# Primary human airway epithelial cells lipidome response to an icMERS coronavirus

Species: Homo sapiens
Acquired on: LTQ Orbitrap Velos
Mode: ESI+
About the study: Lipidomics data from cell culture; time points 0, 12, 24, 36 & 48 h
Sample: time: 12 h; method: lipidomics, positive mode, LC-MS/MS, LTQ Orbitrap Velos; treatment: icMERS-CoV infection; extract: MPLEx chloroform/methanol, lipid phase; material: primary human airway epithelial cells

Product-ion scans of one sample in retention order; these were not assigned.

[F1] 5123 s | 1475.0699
mid [10-50%] | 563.779, 576.567, 774.539, 853.566, 854.532, 855.546, 873.865, 881.736, 884.812, 902.726, 1288.997, 1372.952, 1390.414, 1430.768, 1441.010, 1456.850, 1457.779
high [50-100%] | 871.631, 872.648, 882.695, 899.813, 900.698

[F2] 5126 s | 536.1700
low [0-10%] | 221.084, 223.064, 239.095, 320.919, 322.915, 341.018, 344.977, 358.844, 434.860, 451.863
mid [10-50%] | 149.045, 167.056, 359.029, 417.857, 503.108
high [50-100%] | 281.051, 299.062, 415.037, 476.870

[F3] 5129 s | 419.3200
mid [10-50%] | 117.070, 149.023
high [50-100%] | 360.838

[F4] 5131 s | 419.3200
low [0-10%] | 117.125, 221.195, 261.158, 271.294, 307.378, 331.233, 335.293, 360.095, 361.220, 376.282, 377.236, 383.337, 410.921
mid [10-50%] | 127.108, 149.089, 293.272, 297.304, 345.265, 359.274, 401.312, 402.465
high [50-100%] | 275.299

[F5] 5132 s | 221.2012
low [0-10%] | 105.135, 107.133, 117.120, 133.148, 149.157, 167.174, 180.204
mid [10-50%] | 158.964, 161.144, 161.979, 163.114, 164.949, 175.137, 193.223
high [50-100%] | 203.187

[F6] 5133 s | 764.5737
mid [10-50%] | 184.058, 574.866, 579.558, 605.794, 623.691, 625.696, 627.856, 640.737, 666.700, 679.543, 688.949, 690.453, 704.128, 704.875, 705.712, 706.555, 721.017, 721.658, 728.912, 735.322, 747.604
high [50-100%] | 746.723

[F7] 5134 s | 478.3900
low [0-10%] | 437.862
mid [10-50%] | 304.904, 322.914, 360.839, 418.855
high [50-100%] | 419.852

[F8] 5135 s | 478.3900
low [0-10%] | 373.279, 390.191, 394.071, 417.382, 421.279, 436.411, 449.212, 450.373, 459.248, 469.358
mid [10-50%] | 360.916, 393.306, 404.080, 418.244, 419.084, 420.124, 433.507, 434.345, 443.244, 447.347
high [50-100%] | 460.442, 461.345

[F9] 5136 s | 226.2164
low [0-10%] | 168.218, 169.180, 180.167
mid [10-50%] | 86.084, 141.174, 150.107, 184.111, 208.249, 209.154
high [50-100%] | 166.087, 167.153

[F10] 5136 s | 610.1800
low [0-10%] | 149.045, 281.051, 400.985, 418.996, 591.662
mid [10-50%] | 221.084, 239.095, 285.010, 299.062, 415.036
high [50-100%] | 355.070

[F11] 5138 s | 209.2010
low [0-10%] | 139.109, 151.113, 153.125, 163.089, 173.099, 192.167
mid [10-50%] | 167.033
high [50-100%] | 148.994, 191.037

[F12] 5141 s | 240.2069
low [0-10%] | 180.137
mid [10-50%] | 100.134, 222.250
high [50-100%] | 181.220

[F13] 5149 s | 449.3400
low [0-10%] | 149.965, 281.260, 333.939, 363.398
mid [10-50%] | 143.158, 209.073, 289.207, 308.348, 361.372, 375.274, 389.337, 391.370, 403.738, 406.168, 407.373, 413.388, 432.257, 433.139
high [50-100%] | 141.130, 290.209, 291.243, 431.348

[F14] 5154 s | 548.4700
low [0-10%] | 306.150, 419.511, 460.460, 464.199, 472.750, 487.526, 492.370, 503.501, 505.483, 512.494, 540.029
mid [10-50%] | 450.535, 463.323, 471.464, 474.879, 488.327, 489.389, 490.456, 502.763, 513.519
high [50-100%] | 530.517, 531.490

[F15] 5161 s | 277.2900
low [0-10%] | 193.148, 235.172, 260.207
mid [10-50%] | 132.144, 259.290
high [50-100%] | 146.147

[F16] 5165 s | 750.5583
low [0-10%] | 361.430, 412.502, 441.412, 609.808, 635.116, 665.655, 690.264, 691.853, 706.961, 708.651, 733.764
mid [10-50%] | 387.097, 390.474, 626.705, 652.709, 732.685
high [50-100%] | 707.682

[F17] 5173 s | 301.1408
low [0-10%] | 158.133, 170.912, 180.016, 187.179, 211.226, 215.255, 217.175, 241.162, 242.077, 243.180, 245.250, 255.266, 256.073, 257.279, 258.013, 259.237, 267.043, 273.310, 282.317, 284.330
mid [10-50%] | 283.228
high [50-100%] | 301.137

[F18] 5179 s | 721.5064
mid [10-50%] | 184.063, 534.508, 537.172, 580.773, 589.361, 595.397, 596.681, 597.595, 598.455, 603.751, 606.802, 636.628, 648.067, 650.607, 660.884, 661.752, 664.427, 677.892, 702.806, 704.697
high [50-100%] | 663.487, 703.748

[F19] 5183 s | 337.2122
low [0-10%] | 151.156, 165.112, 171.190, 196.220, 205.184, 223.212, 250.184, 253.149, 279.293, 280.071, 281.237, 291.292, 292.255, 293.316, 295.278, 302.343, 303.306, 309.240, 320.307
mid [10-50%] | 263.313, 277.263
high [50-100%] | 319.236

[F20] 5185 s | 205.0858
high [50-100%] | 121.101, 130.123, 135.117, 149.132, 163.043

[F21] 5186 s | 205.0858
low [0-10%] | 100.062, 146.941, 159.197, 161.095, 174.215
mid [10-50%] | 145.184, 146.057, 187.220
high [50-100%] | 149.125

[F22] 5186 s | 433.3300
low [0-10%] | 149.023
mid [10-50%] | 208.953, 210.950
high [50-100%] | 98.984

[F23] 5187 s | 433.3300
low [0-10%] | 149.039, 155.185, 210.972, 293.227, 301.260, 322.186, 323.765, 345.193, 358.419, 389.256, 403.695
mid [10-50%] | 127.095, 141.078, 275.135, 289.243, 307.273, 318.944, 373.110, 416.364
high [50-100%] | 320.923, 322.914, 415.381

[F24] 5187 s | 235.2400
low [0-10%] | 207.080, 217.195
mid [10-50%] | 193.020
high [50-100%] | 118.123

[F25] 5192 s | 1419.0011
mid [10-50%] | 764.833, 804.838, 825.614, 987.969, 1023.066, 1106.819, 1225.004, 1332.954, 1346.473, 1347.588, 1389.047, 1392.177, 1400.942
high [50-100%] | 844.710, 853.619, 854.658, 871.589, 872.724, 1333.784, 1334.465, 1358.896, 1401.602

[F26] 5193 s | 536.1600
low [0-10%] | 221.084, 223.063, 239.095, 302.908, 322.915, 341.017, 358.844, 434.860, 451.862
mid [10-50%] | 149.045, 167.055, 320.919, 344.976, 359.028, 417.857, 503.106
high [50-100%] | 281.051, 299.062, 415.036, 476.870

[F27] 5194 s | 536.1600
mid [10-50%] | 281.030, 503.196
high [50-100%] | 519.155

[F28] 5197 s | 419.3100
low [0-10%] | 359.835
mid [10-50%] | 117.070, 149.023
high [50-100%] | 360.838

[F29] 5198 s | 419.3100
low [0-10%] | 117.094, 193.153, 345.235, 361.053, 363.281, 375.414, 376.397, 377.258
mid [10-50%] | 127.082, 149.132, 221.151, 293.300, 297.207, 359.235, 401.342, 402.403
high [50-100%] | 275.118

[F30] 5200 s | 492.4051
low [0-10%] | 165.153, 325.078, 388.176, 391.205, 393.451, 404.297, 446.211, 448.507, 450.243, 451.249, 483.469, 484.444
mid [10-50%] | 405.273, 432.007, 433.071, 434.330, 456.512, 475.493
high [50-100%] | 447.389, 474.474

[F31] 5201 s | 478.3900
mid [10-50%] | 304.905, 322.915, 360.839, 418.856
high [50-100%] | 419.853

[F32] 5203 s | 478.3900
low [0-10%] | 255.251, 357.372, 371.167, 378.388, 394.255, 400.464, 417.118, 422.455
mid [10-50%] | 360.933, 393.419, 402.322, 418.207, 420.103, 433.404, 434.412, 437.245, 443.355, 447.364, 469.793
high [50-100%] | 419.167, 460.452, 461.448

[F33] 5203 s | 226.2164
low [0-10%] | 141.150, 168.065, 184.192, 198.190
mid [10-50%] | 86.091, 100.133, 150.152, 208.138, 209.264
high [50-100%] | 166.100, 167.154

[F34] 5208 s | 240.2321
low [0-10%] | 141.136, 182.040, 198.170, 223.282
mid [10-50%] | 100.093, 222.191
high [50-100%] | 181.212

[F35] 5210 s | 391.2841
low [0-10%] | 373.392
mid [10-50%] | 113.099, 167.057, 261.020
high [50-100%] | 149.047, 279.186

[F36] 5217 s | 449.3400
mid [10-50%] | 142.117, 149.105, 289.202, 307.282, 309.230, 319.278, 333.274, 347.288, 348.416, 375.262, 391.319, 393.214, 405.368, 408.308, 422.415, 430.789, 433.261
high [50-100%] | 140.973, 291.260, 389.199, 431.499, 432.388

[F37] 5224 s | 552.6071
mid [10-50%] | 296.323, 496.434
high [50-100%] | 534.704, 535.684

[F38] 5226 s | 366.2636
low [0-10%] | 222.278, 239.115, 252.217, 266.164, 279.285, 307.199, 309.171, 322.195, 325.161, 328.164, 336.269, 338.378
mid [10-50%] | 285.178, 292.016, 304.312, 306.315, 308.284, 320.353, 324.359, 330.335
high [50-100%] | 348.284, 349.289

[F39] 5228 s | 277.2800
low [0-10%] | 260.180
mid [10-50%] | 132.148, 259.176
high [50-100%] | 146.111

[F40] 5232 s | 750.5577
low [0-10%] | 361.388, 412.388, 518.189, 609.683, 652.603, 690.704, 709.073, 733.584
mid [10-50%] | 390.382, 626.725, 732.653
high [50-100%] | 707.592

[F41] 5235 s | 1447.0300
low [0-10%] | 718.660, 873.252, 874.473, 900.834, 1054.452, 1180.536, 1386.397
mid [10-50%] | 575.779, 576.690, 852.468, 881.914, 1192.967, 1376.075, 1387.453, 1388.414, 1404.656, 1428.589, 1429.747
high [50-100%] | 853.670, 854.644, 871.492, 872.609

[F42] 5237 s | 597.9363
low [0-10%] | 315.061, 455.233, 477.413, 491.284, 526.545, 540.372
mid [10-50%] | 394.358, 494.414, 509.334, 512.284, 513.359, 522.284, 538.457, 539.661, 553.717, 554.497, 561.524, 562.636, 579.550
high [50-100%] | 537.664, 580.545, 581.527

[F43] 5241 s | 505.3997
low [0-10%] | 221.112, 281.178, 283.263, 347.341, 387.210, 403.208, 417.249, 419.476, 420.271, 420.941, 443.399, 444.791, 446.142, 459.488, 460.726
mid [10-50%] | 445.400, 447.354, 463.168, 469.355, 488.360, 497.103
high [50-100%] | 487.462

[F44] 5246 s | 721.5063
mid [10-50%] | 184.058, 565.612, 577.967, 580.653, 594.265, 597.648, 623.753, 633.308, 635.902, 636.765, 659.672, 660.786, 661.638, 662.353, 663.813, 677.818, 679.923, 685.754, 702.841, 704.647
high [50-100%] | 595.515, 703.683

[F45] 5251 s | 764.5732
mid [10-50%] | 184.113, 423.474, 633.193, 659.762, 663.420, 678.720, 688.438, 705.635, 720.553, 723.161, 727.822, 729.690, 745.618, 755.302
high [50-100%] | 579.690, 640.808, 679.518, 704.563, 706.744, 721.749, 746.770, 747.847

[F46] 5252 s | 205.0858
high [50-100%] | 90.925, 106.893, 135.118, 135.125, 149.133, 149.977, 152.914, 160.151, 186.169

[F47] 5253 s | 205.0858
low [0-10%] | 141.052, 164.107, 170.208, 188.101
mid [10-50%] | 135.093, 163.131, 177.192, 187.176
high [50-100%] | 149.018

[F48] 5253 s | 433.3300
low [0-10%] | 149.023, 320.918, 322.917
mid [10-50%] | 208.953, 210.950
high [50-100%] | 98.984

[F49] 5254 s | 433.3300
low [0-10%] | 99.121, 149.045, 154.109, 208.995, 211.000, 301.310, 321.953, 387.318
mid [10-50%] | 85.100, 127.099, 141.113, 289.195, 293.218, 307.274, 319.038, 373.257, 375.294, 416.345
high [50-100%] | 275.242, 320.963, 322.967, 415.429

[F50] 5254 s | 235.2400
low [0-10%] | 105.034, 207.080
mid [10-50%] | 193.020
high [50-100%] | 118.123

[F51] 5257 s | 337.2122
low [0-10%] | 165.155, 207.156, 249.307, 251.219, 263.282, 265.207, 281.249, 291.249, 294.258, 305.325
mid [10-50%] | 252.766, 279.327, 293.290, 295.221, 309.246, 320.304
high [50-100%] | 277.156, 319.327

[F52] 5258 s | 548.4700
low [0-10%] | 285.243, 418.111, 460.997, 471.496, 486.694, 505.305, 506.477, 512.587, 533.016
mid [10-50%] | 305.355, 463.276, 464.354, 474.363, 475.437, 488.292, 489.519, 490.451, 504.211, 529.524, 539.699
high [50-100%] | 530.526, 531.525

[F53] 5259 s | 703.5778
low [0-10%] | 340.385, 390.417, 391.399, 504.420, 643.454
mid [10-50%] | 339.271, 364.363, 365.279, 686.632
high [50-100%] | 184.019, 685.613

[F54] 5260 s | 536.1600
low [0-10%] | 221.084, 223.064, 239.094, 320.919, 322.914, 341.017, 358.844, 434.859, 451.862
mid [10-50%] | 149.045, 167.055, 344.976, 359.028, 417.857, 503.107
high [50-100%] | 281.051, 299.062, 415.036, 476.870

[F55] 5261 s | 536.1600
low [0-10%] | 476.924
mid [10-50%] | 281.078, 503.176
high [50-100%] | 519.145

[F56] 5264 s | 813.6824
low [0-10%] | 628.753, 683.462, 715.839, 753.856, 755.868, 796.714
mid [10-50%] | 208.004, 606.593, 726.615, 728.728, 754.683, 795.866
high [50-100%] | 184.056

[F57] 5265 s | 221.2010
low [0-10%] | 136.034, 137.112, 163.195, 165.111, 175.139, 177.202
mid [10-50%] | 161.084, 179.104, 204.193
high [50-100%] | 203.184

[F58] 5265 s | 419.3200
low [0-10%] | 335.830
mid [10-50%] | 117.070, 149.023
high [50-100%] | 360.839

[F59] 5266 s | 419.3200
low [0-10%] | 116.982, 213.142, 261.163, 289.302, 345.213, 360.230, 363.107, 375.205, 376.110, 377.190
mid [10-50%] | 71.049, 127.067, 149.060, 221.170, 293.170, 297.190, 359.235, 361.092, 401.328, 402.340
high [50-100%] | 275.066

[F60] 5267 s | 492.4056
low [0-10%] | 305.223, 343.227, 362.404, 364.295, 371.827, 376.333, 388.445, 405.382, 416.337, 419.211, 446.346, 448.391, 449.165, 451.397, 456.351, 483.869
mid [10-50%] | 432.218, 433.146, 434.268, 475.451
high [50-100%] | 447.458, 474.391
